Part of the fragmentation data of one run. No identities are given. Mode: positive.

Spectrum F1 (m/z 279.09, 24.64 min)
260.982  7;
246.952  18;
232.977  3;
223.000  7;
204.811  100;
200.876  25;
148.847  55

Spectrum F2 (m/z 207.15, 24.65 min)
192.954  4;
190.970  4;
189.050  21;
178.992  3;
174.848  51;
165.024  20;
150.924  100;
145.056  38;
132.962  59;
131.826  3;
128.993  4;
123.070  3;
109.075  4;
107.029  3;
90.911  2;
88.972  25;
72.967  4;
71.978  6

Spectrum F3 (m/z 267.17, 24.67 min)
251.715  4;
250.989  34;
250.029  3;
249.021  100;
239.187  13;
237.968  3;
236.948  9;
235.050  42;
231.069  8;
225.158  6;
221.015  13;
217.126  6;
213.156  5;
210.984  32;
209.022  10;
206.043  5;
203.038  4;
199.198  4;
196.965  3;
195.032  3;
190.022  13;
187.023  3;
181.030  4;
152.909  6;
123.045  4;
112.887  2;
98.880  12;
98.030  4

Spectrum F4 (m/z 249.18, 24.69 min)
230.992  100;
216.878  24;
207.153  3;
205.121  3;
202.998  9;
190.996  2;
189.046  19;
187.166  7;
181.910  3;
175.039  5;
166.945  2;
134.920  3

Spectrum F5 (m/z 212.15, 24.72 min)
195.959  2;
195.003  10;
194.100  28;
184.037  3;
182.213  3;
180.037  54;
170.022  100;
165.871  5;
162.979  13;
155.946  3;
151.880  7;
149.871  3;
141.921  10;
140.043  11;
134.873  2;
134.039  3;
127.917  2;
126.127  4;
114.047  7;
92.858  3

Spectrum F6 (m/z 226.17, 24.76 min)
211.096  4;
210.136  3;
209.149  6;
207.909  7;
194.072  22;
183.944  100;
181.789  3;
169.955  88;
157.197  2;
151.119  3;
141.996  11;
139.031  3;
135.868  2

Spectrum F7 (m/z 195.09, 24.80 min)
177.965  3;
176.956  16;
162.816  100;
153.041  3;
150.972  5;
148.935  6;
139.017  4;
137.859  17;
135.114  2;
132.939  12;
98.987  3;
89.074  7

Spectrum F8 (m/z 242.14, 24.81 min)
225.039  25;
224.084  56;
212.009  28;
210.060  30;
205.953  4;
204.034  4;
200.054  91;
197.821  20;
194.083  2;
188.881  7;
185.897  100;
181.804  4;
179.866  20;
174.887  5;
174.063  9;
167.083  3;
163.027  6;
158.916  7;
158.004  28;
156.902  9;
142.133  11;
109.025  5;
92.034  4

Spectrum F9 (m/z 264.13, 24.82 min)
249.909  6;
247.098  11;
246.086  100;
235.906  6;
233.926  6;
231.773  86;
228.108  3;
222.086  37;
219.021  25;
218.034  5;
206.956  6;
200.146  12;
191.016  29;
189.947  3

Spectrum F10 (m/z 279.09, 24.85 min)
261.105  15;
250.837  3;
249.038  3;
246.903  33;
235.039  3;
232.997  6;
223.065  11;
220.831  5;
201.023  45;
164.867  3;
148.874  100;
80.957  3

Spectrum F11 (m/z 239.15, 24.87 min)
223.974  5;
223.199  7;
222.047  5;
220.966  87;
211.005  10;
209.105  62;
207.010  98;
197.038  27;
194.911  24;
193.092  26;
183.047  6;
181.937  100;
179.942  7;
175.132  5;
170.993  10;
165.988  11;
165.201  5;
161.118  5;
150.191  5;
147.122  6;
133.131  7;
123.080  12;
121.965  5;
107.030  4;
90.941  50;
88.994  13;
78.031  7

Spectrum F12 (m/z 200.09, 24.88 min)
182.965  44;
182.009  48;
171.987  91;
169.959  9;
167.917  100;
156.995  15;
155.950  8;
154.960  4;
154.061  7;
141.035  6;
136.917  2;
125.917  2;
114.965  7;
112.038  5;
73.917  3;
72.947  11

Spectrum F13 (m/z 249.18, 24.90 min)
230.946  100;
221.002  3;
216.792  19;
202.958  15;
193.154  3;
190.986  3;
189.050  7;
177.210  3;
175.172  5;
173.028  7;
157.922  2;
148.973  3;
121.011  6;
119.070  4;
106.851  2

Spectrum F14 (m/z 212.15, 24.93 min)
194.984  26;
194.019  62;
184.120  21;
181.920  8;
179.848  52;
177.167  3;
169.912  100;
163.035  17;
153.969  4;
152.833  2;
138.992  7;
138.157  7;
135.951  3;
133.966  9;
128.966  3;
123.917  2;
94.078  4;
84.923  5;
83.960  6;
73.959  4

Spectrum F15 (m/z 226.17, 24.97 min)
210.159  3;
208.068  10;
198.052  3;
194.017  33;
184.132  58;
180.934  11;
179.888  17;
169.921  100;
148.099  4;
142.137  6;
135.832  4

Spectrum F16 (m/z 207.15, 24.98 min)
190.877  2;
190.231  5;
189.061  23;
174.827  80;
165.056  19;
163.950  4;
162.985  3;
162.041  2;
150.972  100;
150.075  4;
149.109  3;
144.929  50;
137.149  3;
132.879  70;
106.967  3;
100.992  4;
89.004  43;
72.036  8

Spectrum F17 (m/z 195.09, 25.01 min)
180.838  5;
179.958  2;
176.903  32;
166.891  5;
162.836  100;
158.994  4;
152.840  4;
150.921  2;
148.832  7;
137.927  19;
137.031  4;
133.033  11;
88.958  12

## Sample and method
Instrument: LTQ Orbitrap XL
Study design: Non-target screening of polar organic contaminants in Swiss wastewater effluent using high resolution MS/MS.
Preparation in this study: LC-HRMS/MS on LTQ Orbitrap XL, positive electrospray ionization mode.
Sample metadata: material: wastewater effluent; method: positive mode, LTQ Orbitrap XL
Project: Characterising Swiss Wastewater with HR-MS/MS 2014
Tags: Wastewater effluent
